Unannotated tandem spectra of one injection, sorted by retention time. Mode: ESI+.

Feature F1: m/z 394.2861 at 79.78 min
Mz <- c(394.287, 380.233, 379.264, 362.222, 334.228, 238.098, 165.054)
abundance <- c(100, 18, 3, 73, 25, 3, 2)

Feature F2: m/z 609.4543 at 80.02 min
Mz <- c(609.454, 478.658, 475.187, 474.954, 469.933, 469.882, 469.819, 469.756, 469.679, 392.269, 264.905, 187.920)
abundance <- c(100, 7, 6, 4, 5, 11, 14, 8, 4, 13, 4, 4)

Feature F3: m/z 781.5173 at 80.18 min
Mz <- c(781.516, 766.500, 749.489, 564.333, 532.303, 470.048, 469.991, 469.930, 255.249)
abundance <- c(100, 5, 51, 11, 8, 8, 12, 7, 4)

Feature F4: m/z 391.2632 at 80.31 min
Mz <- c(391.261, 375.247, 355.216, 347.216, 337.186, 334.191, 321.687, 321.184, 314.177, 261.155, 112.137, 97.028, 50.034)
abundance <- c(100, 2, 3, 3, 2, 2, 3, 13, 3, 1, 1, 1, 1)

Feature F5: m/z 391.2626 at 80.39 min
Mz <- c(391.261, 321.183, 319.660, 206.025, 199.867, 150.843, 119.100, 118.925, 101.977, 91.883)
abundance <- c(100, 10, 3, 2, 2, 2, 2, 3, 2, 2)

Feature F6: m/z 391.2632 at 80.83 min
Mz <- c(391.261, 359.287, 321.183, 314.175, 91.876, 67.024)
abundance <- c(100, 4, 13, 5, 7, 3)

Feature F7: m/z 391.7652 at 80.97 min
Mz <- c(391.763, 384.251, 377.246, 355.214, 334.194, 321.686, 321.183, 314.677, 264.114, 206.133, 104.113, 52.938, 50.936)
abundance <- c(100, 4, 4, 3, 4, 8, 9, 4, 4, 3, 3, 2, 2)

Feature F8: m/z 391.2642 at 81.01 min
Mz <- c(391.261, 375.246, 341.202, 334.193, 321.687, 321.182, 187.783, 150.049)
abundance <- c(100, 4, 3, 10, 4, 13, 3, 3)

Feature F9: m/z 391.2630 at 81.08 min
Mz <- c(391.261, 383.749, 375.245, 374.039, 355.213, 341.198, 334.190, 321.687, 321.183, 314.174, 118.007, 91.877)
abundance <- c(100, 3, 2, 2, 2, 5, 2, 3, 11, 3, 2, 3)

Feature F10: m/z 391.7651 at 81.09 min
Mz <- c(391.763, 384.254, 377.244, 363.733, 348.709, 341.701, 341.198, 334.190, 321.686, 321.183, 314.674, 283.170, 204.013, 119.116, 91.884)
abundance <- c(100, 2, 3, 3, 3, 2, 2, 3, 9, 7, 3, 2, 2, 2, 4)

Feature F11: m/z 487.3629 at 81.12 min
Mz <- c(487.361, 483.384, 470.126, 470.073, 470.009, 469.927, 438.032, 388.471, 352.367, 320.864, 302.285, 237.928, 187.219, 80.904)
abundance <- c(100, 4, 6, 6, 12, 16, 3, 4, 3, 4, 3, 3, 3, 3)

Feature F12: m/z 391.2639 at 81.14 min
Mz <- c(391.261, 383.750, 375.248, 369.227, 362.221, 355.215, 348.208, 347.217, 346.711, 342.206, 341.198, 334.192, 321.687, 321.184, 314.176, 312.178, 230.190, 174.010, 91.877, 77.907, 70.895)
abundance <- c(100, 2, 2, 2, 4, 4, 2, 4, 2, 2, 6, 6, 4, 12, 6, 4, 2, 1, 2, 1, 1)

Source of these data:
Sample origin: Streptomyces coelicolor
Mass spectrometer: Diones UltiMate 3000
Preparation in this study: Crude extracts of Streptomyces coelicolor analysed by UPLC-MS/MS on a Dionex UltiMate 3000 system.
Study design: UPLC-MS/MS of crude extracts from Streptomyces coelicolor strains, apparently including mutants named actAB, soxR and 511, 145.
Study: Streptomyces data August 2019
Tags: Streptomyces
